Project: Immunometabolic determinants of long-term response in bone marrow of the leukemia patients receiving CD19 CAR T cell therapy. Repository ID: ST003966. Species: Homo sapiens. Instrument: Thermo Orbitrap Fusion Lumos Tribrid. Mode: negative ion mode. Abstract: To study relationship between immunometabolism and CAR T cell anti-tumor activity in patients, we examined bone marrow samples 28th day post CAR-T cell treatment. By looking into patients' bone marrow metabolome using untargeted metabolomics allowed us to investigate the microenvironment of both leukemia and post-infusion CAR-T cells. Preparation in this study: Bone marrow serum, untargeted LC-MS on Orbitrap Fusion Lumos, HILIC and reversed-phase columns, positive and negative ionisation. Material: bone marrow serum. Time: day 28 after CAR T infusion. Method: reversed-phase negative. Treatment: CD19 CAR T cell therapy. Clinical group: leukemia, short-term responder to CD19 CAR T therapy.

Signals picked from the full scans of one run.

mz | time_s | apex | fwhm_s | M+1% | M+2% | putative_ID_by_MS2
416.7970 | 2 | 2.0e6 | 4 | 18 | 15 |
344.8666 | 3 | 1.9e6 | 11 | 13 | - |
307.8561 | 7 | 3.7e6 | 18 | - | - |
207.9311 | 16 | 2.8e6 | 42 | - | - |
235.9261 | 19 | 9.8e6 | 42 | - | - |
145.9309 | 19 | 2.5e6 | 28 | 3 | - |
352.8537 | 23 | 2.1e6 | 39 | - | - |
116.9285 | 25 | 1.1e7 | 42 | - | - |
145.9309 | 43 | 1.9e6 | 4 | - | - |
198.9364 | 46 | 6.5e6 | 46 | 2 | - |
328.8944 | 48 | 2.0e6 | 6 | 9 | - |
365.8839 | 49 | 2.5e6 | 6 | 8 | - |
421.8419 | 49 | 2.1e6 | 6 | 10 | - |
551.7996 | 49 | 1.9e6 | 6 | 13 | - |
402.9170 | 50 | 2.6e6 | 5 | 34 | 30 |
304.9141 | 50 | 4.0e7 | 6 | 6 | 1 |
434.8720 | 50 | 2.4e7 | 5 | 8 | 2 |
564.8296 | 50 | 1.6e7 | 5 | 10 | 6 |
694.7881 | 50 | 7.7e6 | 4 | 16 | 9 |
678.8106 | 50 | 5.7e6 | 4 | 29 | 20 |
146.9612 | 50 | 4.6e6 | 8 | - | - |
681.7577 | 50 | 1.8e6 | 5 | 12 | 8 |
174.9561 | 51 | 5.3e7 | 8 | 4 | 1 |
418.8947 | 51 | 1.4e7 | 5 | 20 | 14 |
548.8524 | 51 | 9.6e6 | 5 | 23 | 17 |
158.9786 | 51 | 7.0e6 | 8 | 12 | 15 |
824.7457 | 51 | 2.7e6 | 4 | 17 | 14 |
808.7684 | 51 | 2.6e6 | 4 | 31 | 26 |
532.8749 | 51 | 2.4e6 | 5 | 39 | 32 |
438.8650 | 52 | 1.6e6 | 5 | 7 | - |
288.9364 | 52 | 1.9e7 | 6 | 17 | 14 |
272.9588 | 52 | 3.4e6 | 6 | 27 | 26 |
308.9069 | 52 | 1.8e6 | 6 | - | - |
502.8594 | 53 | 8.2e6 | 2 | 9 | 4 |
632.8178 | 53 | 6.0e6 | 2 | 13 | - |
486.8819 | 53 | 3.9e6 | 2 | 22 | 15 |
616.8402 | 53 | 3.6e6 | 2 | - | - |
762.7751 | 53 | 2.7e6 | 2 | 14 | - |
746.7978 | 53 | 1.7e6 | 2 | 26 | 19 |
372.9013 | 53 | 9.8e6 | 2 | 7 | - |
570.8467 | 53 | 9.4e6 | 2 | - | - |
638.8348 | 53 | 6.4e6 | 2 | - | - |
700.8049 | 53 | 4.1e6 | 2 | - | - |
554.8691 | 53 | 3.8e6 | 2 | - | - |
356.9239 | 53 | 3.4e6 | 2 | 15 | 10 |
622.8570 | 53 | 2.8e6 | 2 | - | - |
242.9435 | 54 | 1.3e7 | 4 | 5 | - |
440.8892 | 54 | 1.1e7 | 2 | 8 | - |
508.8762 | 54 | 1.1e7 | 2 | - | - |
576.8639 | 54 | 1.1e7 | 3 | 10 | - |
706.8219 | 54 | 4.1e6 | 2 | - | - |
226.9660 | 54 | 3.8e6 | 4 | 13 | 15 |
424.9117 | 54 | 3.3e6 | 2 | 23 | - |
560.8863 | 54 | 2.8e6 | 2 | 19 | - |
492.8989 | 54 | 2.8e6 | 2 | - | - |
842.7964 | 54 | 2.2e6 | 2 | - | - |
132.9234 | 54 | 1.6e6 | 3 | - | - |
378.9182 | 55 | 1.9e7 | 4 | 7 | 2 |
446.9062 | 55 | 1.6e7 | 4 | 8 | 3 |
310.9311 | 55 | 1.1e7 | 4 | 6 | - |
644.8519 | 55 | 8.2e6 | 2 | 12 | - |
362.9409 | 55 | 7.3e6 | 5 | 15 | 11 |
712.8391 | 55 | 7.2e6 | 2 | 16 | - |
780.8263 | 55 | 5.8e6 | 2 | 15 | - |
848.8136 | 55 | 4.2e6 | 3 | 14 | - |
294.9535 | 55 | 2.9e6 | 4 | 16 | 15 |
916.8009 | 55 | 2.4e6 | 2 | - | - |
628.8742 | 55 | 2.2e6 | 3 | 24 | - |
696.8611 | 55 | 1.8e6 | 3 | - | - |
749.8410 | 55 | 1.6e6 | 2 | - | - |
817.8284 | 55 | 1.5e6 | 2 | - | - |
514.8933 | 55 | 1.8e7 | 4 | 9 | 3 |
582.8810 | 55 | 1.7e7 | 3 | 11 | 4 |
650.8689 | 55 | 1.5e7 | 3 | 12 | - |
718.8561 | 55 | 1.4e7 | 4 | - | - |
752.8496 | 55 | 2.6e6 | 3 | - | - |
430.9287 | 55 | 2.2e6 | 5 | 19 | - |
498.9160 | 55 | 2.2e6 | 5 | 23 | 13 |
634.8914 | 55 | 2.2e6 | 5 | 25 | 20 |
684.8625 | 55 | 2.0e6 | 3 | - | - |
783.8347 | 55 | 1.8e6 | 2 | 24 | - |
598.8551 | 55 | 1.6e6 | 4 | - | - |
786.8434 | 56 | 1.0e7 | 4 | - | - |
854.8306 | 56 | 6.9e6 | 4 | - | - |
922.8180 | 56 | 4.3e6 | 4 | - | - |
566.9034 | 56 | 2.6e6 | 4 | 20 | 17 |
990.8054 | 56 | 2.5e6 | 3 | - | - |
820.8373 | 56 | 2.3e6 | 3 | - | - |
734.8300 | 56 | 1.9e6 | 4 | - | - |
888.8243 | 56 | 1.8e6 | 3 | - | - |
702.8787 | 56 | 1.8e6 | 5 | 29 | - |
1058.7928 | 56 | 1.8e6 | 3 | 19 | - |
666.8427 | 56 | 1.6e6 | 4 | - | - |
687.8711 | 56 | 4.1e6 | 4 | - | - |
653.8775 | 56 | 2.5e6 | 4 | - | - |
831.8328 | 56 | 1.9e6 | 5 | 62 | 15 |
865.8260 | 56 | 1.6e6 | 3 | 22 | - |
755.8583 | 57 | 4.8e6 | 4 | 15 | - |
823.8457 | 57 | 4.8e6 | 4 | 13 | - |
721.8646 | 57 | 4.6e6 | 4 | 12 | - |
789.8519 | 57 | 4.6e6 | 4 | 20 | - |
857.8391 | 57 | 3.9e6 | 4 | 22 | - |
891.8329 | 57 | 3.4e6 | 3 | 17 | - |
959.8203 | 57 | 2.4e6 | 3 | - | - |
797.8390 | 57 | 2.0e6 | 3 | 24 | - |
763.8453 | 57 | 1.9e6 | 4 | - | - |
993.8139 | 57 | 1.7e6 | 3 | 36 | - |
1027.8076 | 57 | 1.7e6 | 3 | - | - |
729.8518 | 57 | 1.6e6 | 5 | - | - |
925.8267 | 57 | 2.8e6 | 3 | 22 | - |
656.8859 | 59 | 6.7e7 | 5 | 11 | 4 |
724.8731 | 59 | 6.4e7 | 4 | 12 | 3 |
792.8604 | 59 | 4.9e7 | 4 | 15 | 5 |
758.8669 | 59 | 2.1e7 | 3 | 12 | - |
996.8228 | 59 | 1.2e7 | 4 | 19 | 5 |
1064.8105 | 59 | 8.3e6 | 3 | 18 | - |
962.8291 | 59 | 7.2e6 | 3 | 20 | - |
1030.8164 | 59 | 5.1e6 | 3 | 21 | - |
827.3563 | 59 | 4.9e6 | 3 | 54 | - |
1132.7974 | 59 | 4.5e6 | 3 | 19 | - |
801.3494 | 59 | 2.9e6 | 3 | 61 | - |
963.3310 | 59 | 2.7e6 | 3 | - | - |
1106.7910 | 59 | 2.3e6 | 3 | - | - |
1166.7907 | 59 | 2.1e6 | 3 | 25 | - |
903.3305 | 59 | 2.0e6 | 3 | 79 | - |
1031.3184 | 59 | 1.7e6 | 3 | - | - |
520.9103 | 59 | 9.0e7 | 5 | 9 | 4 |
588.8981 | 59 | 9.0e7 | 5 | 11 | 4 |
452.9231 | 59 | 8.3e7 | 5 | 8 | 3 |
860.8476 | 59 | 3.2e7 | 4 | 16 | 4 |
928.8354 | 59 | 2.0e7 | 4 | 16 | - |
826.8546 | 59 | 1.7e7 | 3 | 16 | - |
690.8796 | 59 | 1.7e7 | 3 | 12 | - |
604.8724 | 59 | 1.3e7 | 5 | 11 | 9 |
894.8417 | 59 | 1.2e7 | 3 | 16 | - |
672.8600 | 59 | 1.2e7 | 5 | 13 | 10 |
740.8472 | 59 | 1.1e7 | 5 | 14 | 10 |
808.8345 | 59 | 1.0e7 | 5 | 15 | 11 |
766.8541 | 59 | 8.7e6 | 3 | 21 | - |
800.8476 | 59 | 8.5e6 | 3 | 21 | - |
834.8418 | 59 | 8.1e6 | 3 | 21 | - |
868.8349 | 59 | 7.3e6 | 3 | 22 | - |
732.8604 | 59 | 7.3e6 | 3 | 19 | - |
698.8670 | 59 | 6.7e6 | 3 | 18 | - |
876.8217 | 59 | 6.6e6 | 5 | 20 | - |
902.8288 | 59 | 6.4e6 | 3 | 25 | - |
793.3626 | 59 | 5.9e6 | 3 | 120 | - |
759.3685 | 59 | 5.6e6 | 3 | 10 | - |
936.8227 | 59 | 5.2e6 | 3 | 28 | - |
725.3751 | 59 | 4.9e6 | 4 | 10 | - |
861.3496 | 59 | 4.6e6 | 3 | 110 | - |
970.8164 | 59 | 4.5e6 | 3 | - | - |
944.8091 | 59 | 4.3e6 | 4 | 23 | - |
691.3813 | 59 | 4.2e6 | 3 | 49 | - |
1004.8094 | 59 | 3.9e6 | 3 | 23 | - |
622.8922 | 59 | 3.8e6 | 4 | 15 | - |
664.8729 | 59 | 3.8e6 | 3 | 17 | - |
895.3434 | 59 | 3.5e6 | 3 | 56 | - |
929.3372 | 59 | 3.3e6 | 3 | 97 | - |
1098.8038 | 59 | 3.1e6 | 3 | 25 | - |
1038.8038 | 59 | 2.8e6 | 3 | 28 | - |
1012.7969 | 59 | 2.8e6 | 3 | - | - |
1072.7968 | 59 | 2.7e6 | 3 | 30 | - |
767.3556 | 59 | 2.7e6 | 3 | 69 | - |
657.3878 | 59 | 2.6e6 | 3 | - | - |
835.3433 | 59 | 2.5e6 | 3 | 68 | - |
1200.7850 | 59 | 2.4e6 | 3 | 29 | - |
869.3364 | 59 | 2.3e6 | 3 | 68 | - |
997.3248 | 59 | 2.2e6 | 3 | 102 | - |
733.3620 | 59 | 2.1e6 | 4 | 67 | - |
1080.7840 | 59 | 1.9e6 | 3 | 25 | - |
1140.7845 | 59 | 1.9e6 | 3 | 30 | - |
971.3180 | 59 | 1.8e6 | 3 | - | - |
842.8284 | 59 | 1.8e6 | 3 | - | - |
774.8408 | 59 | 1.8e6 | 3 | - | - |
316.9480 | 60 | 6.7e7 | 6 | 6 | 2 |
384.9352 | 60 | 6.6e7 | 5 | 7 | 2 |
112.9856 | 60 | 6.3e7 | 6 | 2 | 1 |
248.9604 | 60 | 5.9e7 | 6 | 4 | 2 |
536.8844 | 60 | 1.3e7 | 4 | - | - |
180.9731 | 60 | 1.1e7 | 6 | - | - |
468.8970 | 60 | 8.8e6 | 5 | 8 | - |
400.9096 | 60 | 4.1e6 | 5 | - | - |
332.9220 | 60 | 2.2e6 | 5 | - | - |
699.3685 | 60 | 2.1e6 | 3 | 55 | - |
646.8572 | 60 | 1.5e7 | 2 | - | - |
714.8445 | 60 | 1.3e7 | 2 | - | - |
782.8315 | 60 | 9.2e6 | 2 | - | - |
719.8590 | 60 | 5.4e6 | 2 | - | - |
787.8464 | 60 | 5.2e6 | 2 | - | - |
753.8525 | 60 | 4.8e6 | 2 | - | - |
716.8423 | 60 | 3.9e6 | 2 | - | - |
918.8061 | 60 | 3.6e6 | 2 | - | - |
651.8716 | 60 | 3.3e6 | 2 | - | - |
756.8231 | 60 | 2.4e6 | 2 | - | - |
824.8103 | 60 | 2.2e6 | 3 | - | - |
178.2962 | 60 | 2.0e6 | 7 | - | - |
688.8355 | 60 | 1.7e6 | 3 | - | - |
816.8252 | 60 | 1.7e6 | 2 | - | - |
510.8814 | 61 | 2.3e7 | 2 | - | - |
442.8944 | 61 | 2.2e7 | 2 | - | - |
374.9064 | 61 | 2.2e7 | 2 | - | - |
578.8691 | 61 | 2.0e7 | 2 | - | - |
102.9568 | 61 | 1.5e7 | 2 | - | - |
104.9538 | 61 | 5.7e6 | 3 | - | - |
164.9570 | 61 | 1.9e6 | 3 | - | - |
278.8295 | 61 | 5.5e6 | 2 | - | - |
276.8325 | 61 | 4.5e6 | 2 | - | - |
220.8711 | 61 | 3.1e6 | 2 | - | - |
268.8009 | 62 | 2.7e7 | 2 | - | - |
270.7980 | 62 | 1.8e7 | 2 | - | - |
266.8039 | 62 | 1.6e7 | 2 | - | - |
444.6742 | 62 | 7.8e6 | 2 | - | - |
326.7598 | 62 | 7.5e6 | 2 | - | - |
328.7569 | 62 | 6.0e6 | 2 | - | - |
210.8425 | 62 | 5.8e6 | 3 | - | - |
272.7950 | 62 | 5.3e6 | 2 | - | - |
208.8453 | 62 | 4.8e6 | 3 | - | - |
212.8396 | 62 | 3.2e6 | 3 | - | - |
336.7886 | 62 | 1.9e6 | 2 | - | - |
154.0622 | 62 | 1.6e6 | 4 | - | - |
145.0620 | 63 | 1.9e7 | 2 | 5 | - | Glutamine, C5H10N2O3 [M-H]-
203.0205 | 63 | 5.1e6 | 2 | - | - |
150.8868 | 63 | 4.5e6 | 4 | - | - |
124.0074 | 63 | 2.7e6 | 2 | - | - |
135.8948 | 63 | 2.5e6 | 2 | - | - |
262.9762 | 63 | 1.8e6 | 2 | - | - |
205.0175 | 63 | 1.6e6 | 2 | - | - |
127.0514 | 63 | 1.5e6 | 2 | - | - |
160.8423 | 63 | 1.1e7 | 4 | - | - |
162.8393 | 63 | 1.1e7 | 4 | 2 | 30 |
225.9866 | 63 | 2.5e6 | 2 | - | - |
204.0045 | 63 | 2.4e6 | 2 | - | - |
146.0460 | 64 | 8.1e6 | 3 | 5 | - | glutamic acid, C5H9NO4 [M-H]-
215.0329 | 64 | 1.4e8 | 3 | 7 | 33 |
242.0801 | 64 | 1.9e6 | 3 | 9 | - |
154.9285 | 65 | 5.6e6 | 9 | - | - |
179.8420 | 65 | 2.3e6 | 9 | 4 | - |
177.8451 | 65 | 2.2e6 | 9 | - | - |
156.9255 | 65 | 2.0e6 | 9 | - | - |
135.0300 | 67 | 4.6e6 | 3 | 5 | - |
377.0861 | 67 | 1.3e7 | 3 | 14 | 32 |
197.8081 | 68 | 7.0e7 | 9 | - | - |
195.8115 | 68 | 5.4e7 | 9 | - | - |
199.8050 | 68 | 3.5e7 | 9 | 2 | 22 |
193.8161 | 68 | 3.0e6 | 9 | - | - |
198.8084 | 68 | 1.6e6 | 9 | - | - |
539.1393 | 69 | 1.3e7 | 4 | 22 | 33 |
205.8399 | 69 | 5.6e6 | 9 | 2 | 101 |
597.0987 | 69 | 2.7e6 | 3 | 19 | 59 |
209.8340 | 70 | 1.9e6 | 9 | - | - |
199.0379 | 71 | 1.8e6 | 3 | 5 | 35 |
174.8398 | 71 | 1.6e6 | 5 | - | - |
116.9286 | 71 | 1.6e6 | 5 | - | - |
155.8659 | 71 | 2.1e6 | 6 | - | - |
172.8428 | 71 | 1.7e6 | 5 | - | - |
411.0426 | 72 | 3.6e6 | 5 | 12 | - |
433.0244 | 72 | 2.6e6 | 5 | 10 | - |
149.0456 | 72 | 2.0e6 | 3 | - | - |
389.0605 | 72 | 2.8e6 | 3 | 10 | - |
291.0832 | 73 | 7.6e8 | 3 | 11 | 2 |
313.0654 | 73 | 6.5e7 | 5 | 12 | 2 |
605.1566 | 73 | 4.8e7 | 3 | 24 | 6 | C20H30N4NaO16-
627.1383 | 73 | 2.1e7 | 4 | 23 | 5 |
583.1744 | 73 | 1.1e7 | 2 | 25 | 5 | C20H31N4O16-
247.0936 | 73 | 8.6e6 | 3 | 8 | - |
273.0728 | 73 | 7.1e6 | 3 | 9 | - | C10H13N2O7-
919.2287 | 73 | 4.3e6 | 3 | 36 | 11 |
897.2467 | 73 | 3.7e6 | 2 | 33 | 10 |
941.2110 | 73 | 2.5e6 | 3 | 31 | 10 |
269.0755 | 73 | 1.7e6 | 8 | 11 | - |
203.1037 | 73 | 1.6e6 | 3 | 10 | - |
621.1279 | 73 | 1.5e6 | 3 | 21 | - |
329.0395 | 73 | 1.7e6 | 5 | 15 | 11 |
134.8947 | 74 | 3.5e7 | 5 | - | - |
335.0475 | 74 | 1.5e7 | 5 | 11 | - |
136.8918 | 74 | 1.1e7 | 6 | - | - |
649.1206 | 74 | 6.6e6 | 7 | 22 | 5 |
135.8948 | 74 | 4.0e6 | 5 | 6 | 33 |
357.0291 | 74 | 3.3e6 | 3 | 13 | - |
680.0500 | 74 | 2.5e6 | 11 | 25 | 7 |
671.1028 | 74 | 2.4e6 | 4 | 22 | - |
393.0063 | 74 | 2.1e6 | 3 | 11 | 39 |
132.9002 | 74 | 1.8e6 | 4 | - | - |
197.8080 | 75 | 6.3e6 | 3 | - | - |
401.9537 | 75 | 2.9e6 | 3 | 13 | 35 |
153.8686 | 75 | 2.5e6 | 3 | - | - |
315.0415 | 75 | 4.6e6 | 9 | - | - |
352.9973 | 76 | 1.2e7 | 5 | 8 | 50 |
356.9926 | 76 | 4.7e6 | 3 | 11 | 4 |
645.0881 | 76 | 2.2e6 | 5 | 24 | 70 |
667.0702 | 76 | 1.9e6 | 5 | 25 | 57 |
287.0527 | 76 | 1.6e6 | 4 | 13 | - |
185.0220 | 76 | 4.9e6 | 4 | 5 | - | C4H10O6P-
627.0914 | 77 | 2.9e7 | 10 | 29 | 10 |
391.0086 | 77 | 1.2e7 | 9 | 19 | - |
583.1743 | 77 | 8.6e6 | 7 | 25 | 6 | C20H31N4O16-
658.0681 | 77 | 8.6e6 | 12 | 29 | 7 |
636.0861 | 77 | 7.3e6 | 9 | 28 | 8 |
649.0738 | 77 | 5.4e6 | 15 | 34 | - |
626.0960 | 77 | 3.3e6 | 10 | - | - |
625.0961 | 77 | 3.0e6 | 10 | - | - |
897.2465 | 77 | 2.6e6 | 6 | 31 | - |
941.1626 | 77 | 1.7e6 | 7 | 51 | 20 |
300.0049 | 78 | 2.6e6 | 15 | - | - |
950.1578 | 78 | 1.8e6 | 6 | 51 | 17 |
683.0788 | 78 | 2.0e6 | 10 | 27 | 12 |
191.0197 | 79 | 1.2e7 | 4 | 7 | 2 |
661.0972 | 79 | 2.5e6 | 6 | 30 | 13 |
254.9816 | 79 | 2.4e6 | 3 | 9 | - |
133.0142 | 79 | 5.4e6 | 3 | 5 | - | Malic acid, C4H6O5 [M-H]-
389.0506 | 80 | 2.2e6 | 9 | - | - |
119.0350 | 81 | 1.8e6 | 3 | 7 | - |
688.9975 | 81 | 1.6e6 | 11 | - | - |
347.0029 | 82 | 1.9e6 | 13 | - | - |
133.0142 | 82 | 2.5e6 | 3 | - | - | Malic acid, C4H6O5 [M-H]-
343.9948 | 83 | 1.0e8 | 17 | 13 | 2 |
341.9997 | 83 | 6.4e6 | 17 | 10 | - |
215.0672 | 83 | 2.2e6 | 16 | 10 | - |
460.1295 | 83 | 2.0e6 | 3 | 19 | 9 |
381.0054 | 84 | 1.7e6 | 7 | 16 | 9 |
353.0105 | 85 | 5.3e7 | 8 | 17 | 8 |
351.0153 | 85 | 5.6e6 | 8 | - | - |
352.0147 | 85 | 5.4e6 | 8 | - | - |
680.0029 | 85 | 2.3e6 | 9 | 34 | 15 |
309.0209 | 85 | 1.7e6 | 8 | 11 | 12 |
452.9363 | 85 | 1.6e6 | 6 | 26 | 11 |
374.9924 | 86 | 5.1e6 | 7 | 15 | 6 |
689.0193 | 86 | 1.8e6 | 5 | 41 | 26 |
243.0622 | 86 | 6.1e6 | 3 | 10 | - | Pseudouridine, C9H12N2O6 [M-H]-
579.0698 | 86 | 1.9e6 | 2 | 32 | - |
116.9285 | 87 | 4.6e6 | 15 | - | - |
197.8080 | 87 | 4.1e6 | 4 | - | - |
195.8110 | 87 | 3.2e6 | 4 | - | - |
390.9875 | 87 | 2.9e6 | 5 | 16 | 6 |
199.8050 | 87 | 1.9e6 | 4 | - | - |
369.0055 | 88 | 3.7e7 | 13 | 17 | 6 |
367.0103 | 88 | 3.9e6 | 13 | - | - |
368.0097 | 88 | 3.8e6 | 12 | - | - |
167.0210 | 89 | 2.4e8 | 2 | 5 | 1 | C5H3N4O3-
335.0494 | 89 | 7.7e7 | 2 | 10 | 2 | C10H7N8O6-
357.0313 | 89 | 1.6e7 | 2 | 9 | - | C10H6N8NaO6-
266.9463 | 89 | 4.6e6 | 3 | 12 | - |
537.0341 | 89 | 3.9e6 | 2 | 24 | 8 |
503.0286 | 89 | 3.5e6 | 2 | 24 | - |
168.0180 | 89 | 2.8e6 | 2 | - | - |
534.0054 | 89 | 2.0e6 | 3 | 20 | - |
543.0212 | 89 | 1.7e6 | 3 | 26 | 10 |
559.0160 | 89 | 1.6e6 | 3 | 24 | 10 |
145.0143 | 90 | 7.5e6 | 3 | 5 | - |
135.0313 | 90 | 4.2e6 | 2 | - | - |
313.0428 | 90 | 2.5e6 | 2 | - | - |
279.0346 | 90 | 2.1e6 | 2 | - | - |
286.1748 | 90 | 1.9e6 | 2 | - | - |
425.0322 | 90 | 3.0e6 | 2 | 17 | - |
201.0381 | 91 | 6.3e6 | 2 | 13 | - |
197.8079 | 91 | 3.4e6 | 2 | - | - |
231.9676 | 91 | 2.8e6 | 3 | 4 | - |
243.9681 | 91 | 2.7e6 | 3 | 10 | - |
195.8109 | 91 | 2.6e6 | 2 | - | - |
146.9831 | 91 | 1.6e6 | 3 | - | - |
199.8050 | 91 | 1.6e6 | 2 | - | - |
195.0448 | 93 | 1.8e8 | 5 | 7 | 2 |
413.0792 | 93 | 1.3e7 | 4 | 13 | 5 |
531.0524 | 93 | 7.6e6 | 5 | 24 | 9 |
114.0276 | 93 | 4.5e6 | 5 | 6 | - |
435.0613 | 93 | 2.3e6 | 5 | 14 | 5 |
562.0291 | 93 | 1.9e6 | 6 | 22 | 5 |
587.0402 | 93 | 1.7e6 | 5 | 28 | 11 |
194.0391 | 94 | 5.5e6 | 5 | - | - |
444.0089 | 94 | 4.2e6 | 4 | 16 | 7 |
113.0214 | 94 | 3.9e6 | 2 | - | - |
435.0140 | 94 | 1.9e6 | 5 | 17 | 5 |
293.9620 | 94 | 1.8e6 | 8 | - | - |
191.0201 | 94 | 4.2e7 | 5 | 7 | 1 |
409.0542 | 94 | 6.1e6 | 5 | 13 | 5 |
111.0088 | 94 | 2.8e6 | 5 | - | - |
439.9838 | 94 | 2.1e6 | 5 | 15 | 5 |
527.0274 | 94 | 1.8e6 | 5 | 24 | 7 |
134.8947 | 95 | 1.7e6 | 5 | - | - |
229.0483 | 96 | 4.5e6 | 4 | 6 | - | C6H14O7P-
112.9855 | 99 | 6.2e7 | 2 | 2 | - |
243.0622 | 99 | 6.1e6 | 2 | 10 | - |
180.0667 | 99 | 4.4e6 | 3 | 10 | - |
279.0389 | 99 | 4.1e6 | 2 | - | - |
372.1049 | 99 | 1.7e6 | 2 | - | - |
128.0353 | 100 | 2.6e7 | 3 | 6 | 1 |
357.0552 | 100 | 1.8e6 | 2 | - | - |
112.9855 | 101 | 1.6e8 | 2 | 2 | - |
226.9785 | 101 | 5.5e6 | 4 | 4 | - |
265.0189 | 101 | 4.4e6 | 3 | 8 | - |
248.9604 | 101 | 2.9e6 | 6 | 5 | - |
151.0262 | 101 | 6.7e7 | 3 | 5 | - |
303.0597 | 101 | 2.6e6 | 2 | - | - | C10H7N8O4-
325.0416 | 101 | 1.8e6 | 2 | - | - | C10H6N8NaO4-
112.9896 | 103 | 1.8e6 | 8 | - | - |
198.9364 | 104 | 2.0e6 | 6 | 2 | 9 |
197.8080 | 106 | 4.4e6 | 6 | 2 | 48 |
195.8110 | 106 | 3.8e6 | 6 | 2 | - |
121.0443 | 108 | 1.2e8 | 3 | 4 | 1 |
